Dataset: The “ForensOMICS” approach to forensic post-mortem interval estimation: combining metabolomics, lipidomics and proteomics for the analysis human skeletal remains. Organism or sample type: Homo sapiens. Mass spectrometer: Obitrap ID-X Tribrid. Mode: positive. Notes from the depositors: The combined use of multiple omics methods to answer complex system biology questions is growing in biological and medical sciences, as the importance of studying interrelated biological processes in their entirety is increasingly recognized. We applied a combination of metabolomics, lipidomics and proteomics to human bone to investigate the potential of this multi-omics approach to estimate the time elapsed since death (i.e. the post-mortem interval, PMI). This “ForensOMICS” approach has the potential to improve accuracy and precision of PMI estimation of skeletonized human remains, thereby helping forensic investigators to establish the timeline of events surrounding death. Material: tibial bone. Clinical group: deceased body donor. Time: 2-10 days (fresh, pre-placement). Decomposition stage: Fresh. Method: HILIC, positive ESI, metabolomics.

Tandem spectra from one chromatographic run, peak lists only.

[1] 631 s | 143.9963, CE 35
54.9078:463 87.0528:426 95.0341:401 98.0960:524 116.9713:999

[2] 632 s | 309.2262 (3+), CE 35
95.0855:79 95.3341:83 102.0191:82 104.7184:76 105.7535:105 108.8085:110 111.4417:91 115.5880:91 115.6256:95 117.0905:146 119.3962:101 119.4906:92 120.5724:110 121.9639:94 170.7562:127 173.4603:999 176.9092:123 222.9099:151 223.2516:150 252.0897:147 257.8746:243 275.8277:136 312.3046:151 354.5391:149 408.0741:132 558.4446:196

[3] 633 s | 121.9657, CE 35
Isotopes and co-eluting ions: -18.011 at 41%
80.9471:904 91.0950:816 94.0647:999 96.0164:776

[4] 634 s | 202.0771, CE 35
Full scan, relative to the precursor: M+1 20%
68.9355:25 80.0395:32 106.8879:30 188.8295:28 190.9322:31 197.8204:32 202.0768:999

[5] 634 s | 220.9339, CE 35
89.0703:303 90.9762:999 105.0697:430 134.1376:343

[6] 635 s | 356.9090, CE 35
70.0648:471 90.9762:999 128.9889:345 220.9339:826

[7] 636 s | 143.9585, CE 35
54.0987:705 59.6714:719 66.2692:700 66.6355:742 68.9230:730 86.4948:720 101.2324:795 116.9712:999 133.2146:762

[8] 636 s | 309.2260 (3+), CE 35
94.8803:121 95.3411:103 99.6254:119 100.9720:175 101.9035:103 102.1780:126 106.3514:156 109.6422:126 111.0893:137 113.4949:120 134.3780:141 136.0250:148 141.1156:155 141.7481:150 173.4591:999 196.2874:219 196.8344:181 226.8742:213 226.8875:174 314.0135:198 319.0876:196 437.8665:207 554.7659:244 676.6878:225

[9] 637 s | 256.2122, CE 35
62.0396:353 89.0592:427 99.9971:322 101.0703:572 112.1115:765 121.1510:309 129.1379:999 133.0852:540 172.1439:436 196.1787:301 256.2128:357

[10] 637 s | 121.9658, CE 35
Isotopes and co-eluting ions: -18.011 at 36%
57.0826:753 93.0294:808 94.0646:999 101.9408:805

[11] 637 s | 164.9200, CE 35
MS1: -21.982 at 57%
56.2685:373 59.9356:417 62.7619:387 94.0921:392 99.4477:415 106.2928:418 132.3237:405 147.3202:433 147.3377:361 147.3471:380 147.3560:999 147.3649:738 147.3736:793 147.3817:386 161.2468:442 161.8042:360

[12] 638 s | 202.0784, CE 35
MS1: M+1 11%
72.3738:36 126.7421:38 148.8171:37 173.4635:118 202.0769:999

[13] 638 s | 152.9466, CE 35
63.3820:472 67.2354:416 76.2401:367 77.0294:357 80.1322:373 80.5309:428 119.9662:366 135.5526:385 147.3316:410 147.3400:494 147.3489:679 147.3578:999 147.3674:649 147.3758:516

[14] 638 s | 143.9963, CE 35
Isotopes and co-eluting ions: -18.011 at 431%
63.0131:622 79.9143:510 98.0960:925 105.0688:552 116.9712:999 126.9566:559

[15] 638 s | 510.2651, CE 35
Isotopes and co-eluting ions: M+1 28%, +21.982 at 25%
70.0647:874 79.9558:247 127.0858:381 150.1391:250 151.9660:262 155.0804:290 182.9343:255 190.1226:250 248.7383:281 510.2667:999

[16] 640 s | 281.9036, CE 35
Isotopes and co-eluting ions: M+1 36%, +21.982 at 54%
81.9955:992 115.8580:999 117.1391:993

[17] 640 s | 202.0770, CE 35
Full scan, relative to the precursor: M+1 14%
58.0649:37 64.6600:32 109.3853:36 126.2283:40 173.4607:108 202.0769:999

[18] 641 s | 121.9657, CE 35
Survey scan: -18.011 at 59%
63.2850:912 93.0571:874 99.5790:999 113.0264:916

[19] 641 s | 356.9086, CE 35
70.0647:762 74.0257:275 90.9761:999 99.9022:269 102.8953:282 113.0666:360 127.0854:351 148.8790:306 157.8745:323 192.2309:351 220.9334:646 296.2926:308 333.6908:327

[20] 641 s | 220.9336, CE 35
75.8843:199 90.9762:999 129.2702:181 147.3432:209 147.3523:270 147.3605:560 147.3696:336 147.3770:233 147.4248:209 173.4598:442 177.0284:206

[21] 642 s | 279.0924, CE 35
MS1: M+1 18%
82.9271:785 212.7608:861 248.0003:999 257.3002:923 269.1014:739

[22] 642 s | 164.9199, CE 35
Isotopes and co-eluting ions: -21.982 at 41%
60.5318:511 83.3440:528 103.8101:504 106.3825:574 114.5900:585 147.3429:685 147.3527:957 147.3616:999 147.3717:899 147.3809:536 155.5467:564

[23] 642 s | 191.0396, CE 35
58.0649:703 100.0285:417 115.9136:481 119.1071:517 191.0395:999

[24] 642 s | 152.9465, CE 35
72.0953:853 107.8440:909 108.0440:999 126.0547:845 149.8806:843

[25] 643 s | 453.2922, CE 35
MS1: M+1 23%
70.0645:174 88.0312:185 268.1770:276 268.2296:188 453.2925:999

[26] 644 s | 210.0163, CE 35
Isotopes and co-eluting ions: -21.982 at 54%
58.3387:277 67.5127:284 68.3106:271 72.7306:330 75.6693:301 81.0390:328 99.0982:358 146.0182:999 147.3355:272 147.3455:390 147.3545:668 147.3630:538 147.3829:279 163.4299:292 173.4616:800 174.3568:269

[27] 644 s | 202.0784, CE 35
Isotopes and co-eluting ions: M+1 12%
54.0248:32 58.0649:50 68.0294:47 70.0648:45 95.9362:33 102.0907:39 118.9717:38 145.8099:37 150.8693:37 159.0203:37 202.0769:999

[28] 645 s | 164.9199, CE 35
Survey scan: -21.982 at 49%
50.8902:891 59.1844:913 61.8385:715 71.1038:816 104.3895:786 117.9095:822 145.4191:886 149.8770:776 156.6088:999

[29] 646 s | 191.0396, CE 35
65.9298:999 85.0606:894 160.9996:760 191.0386:944

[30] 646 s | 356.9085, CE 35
90.9760:642 198.9206:440 199.1957:384 220.9331:999 250.7630:390 288.9192:487

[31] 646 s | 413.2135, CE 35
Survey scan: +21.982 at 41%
70.0647:839 82.8888:353 109.9046:359 221.8241:387 229.1520:385 239.2564:431 285.1551:999 289.3322:443 332.7630:399 359.8979:404

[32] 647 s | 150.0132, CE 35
52.0918:424 52.2644:350 56.2692:348 57.8702:349 59.9381:339 62.8199:430 62.9813:705 79.5527:413 94.1361:407 110.4373:413 120.0023:466 136.7859:381 145.7097:390 147.3369:508 147.3465:594 147.3551:999 147.3653:779 147.3739:719

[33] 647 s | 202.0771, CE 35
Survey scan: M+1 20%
53.9929:25 64.9588:26 72.0803:97 82.0099:31 163.2009:30 202.0767:999

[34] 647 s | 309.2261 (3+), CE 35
96.6830:126 123.4317:189 132.6513:184 148.0121:213 159.2632:206 160.1326:255 173.4569:999 173.4662:579 173.6898:249 184.1554:189 184.7478:242 192.1818:244 208.3230:312 238.7012:244 322.5101:273 545.3764:282

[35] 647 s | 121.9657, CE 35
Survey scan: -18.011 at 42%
93.0567:999 99.0812:715 116.1530:727

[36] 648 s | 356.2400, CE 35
70.0648:292 89.0589:154 90.9762:185 108.9339:146 339.2128:177 356.2398:999

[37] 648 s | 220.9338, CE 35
90.9761:999 152.0154:178 184.0615:150 202.1376:157

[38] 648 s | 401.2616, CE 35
66.0802:430 72.6145:480 111.2236:520 118.8227:424 145.1458:414 147.3279:648 147.3373:455 147.3458:637 147.3554:914 147.3642:860 147.3736:556 147.3830:578 160.2770:406 173.4610:999 287.9193:415 306.5705:438

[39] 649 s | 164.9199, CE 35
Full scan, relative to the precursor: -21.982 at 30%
56.9189:999 67.9362:859 120.9156:785 164.9198:899

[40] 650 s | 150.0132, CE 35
54.1829:545 62.9814:999 71.8985:504 90.4391:550 104.5611:617 116.8568:509 126.2532:555 131.6760:544 132.6558:544

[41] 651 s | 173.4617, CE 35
52.1471:297 55.2764:272 66.0629:287 70.3412:263 74.1229:291 84.8605:272 131.3843:289 145.2433:293 166.4405:286 167.0450:281 168.1219:301 173.4601:999

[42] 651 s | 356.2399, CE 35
65.0430:411 90.9761:962 129.1011:533 158.1447:518 166.1177:459 177.0131:414 269.7558:494 282.8982:471 356.2388:999

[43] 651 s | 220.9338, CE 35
79.0539:288 84.9415:230 90.9761:999 184.2075:270

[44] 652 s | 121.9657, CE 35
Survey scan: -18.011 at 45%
53.5331:999 84.9374:829 90.5080:967 110.2406:973

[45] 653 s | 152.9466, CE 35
78.3497:350 79.9097:401 80.6694:367 90.6789:318 90.8590:320 111.0283:338 113.1698:317 137.5564:319 147.3347:434 147.3431:554 147.3517:542 147.3609:999 147.3694:542 147.3787:405 147.4196:331

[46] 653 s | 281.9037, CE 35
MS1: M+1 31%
87.0438:780 90.9762:999 172.0828:536 185.9309:545 279.9982:624

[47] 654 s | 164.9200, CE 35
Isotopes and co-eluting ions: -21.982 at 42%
54.9018:999 70.0649:911 109.0812:852 131.9657:921

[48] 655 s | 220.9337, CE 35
54.6323:190 70.7656:192 78.3644:205 90.9102:217 90.9761:999 91.3139:198 95.5096:219 119.1642:196 123.4335:199 126.6943:195 128.7594:220 136.2408:224 173.4608:569 213.4264:203

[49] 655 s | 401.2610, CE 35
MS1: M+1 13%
65.8869:631 65.8888:719 89.0592:999 97.9585:583 110.9932:562 117.1583:620 124.0415:653 214.7971:675 235.8872:670 401.2611:811

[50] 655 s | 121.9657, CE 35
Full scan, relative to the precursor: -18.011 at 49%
93.0143:881 93.0566:999 94.0643:990

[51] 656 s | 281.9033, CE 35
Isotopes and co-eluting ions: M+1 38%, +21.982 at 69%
90.9763:999 140.1344:789 188.0047:659
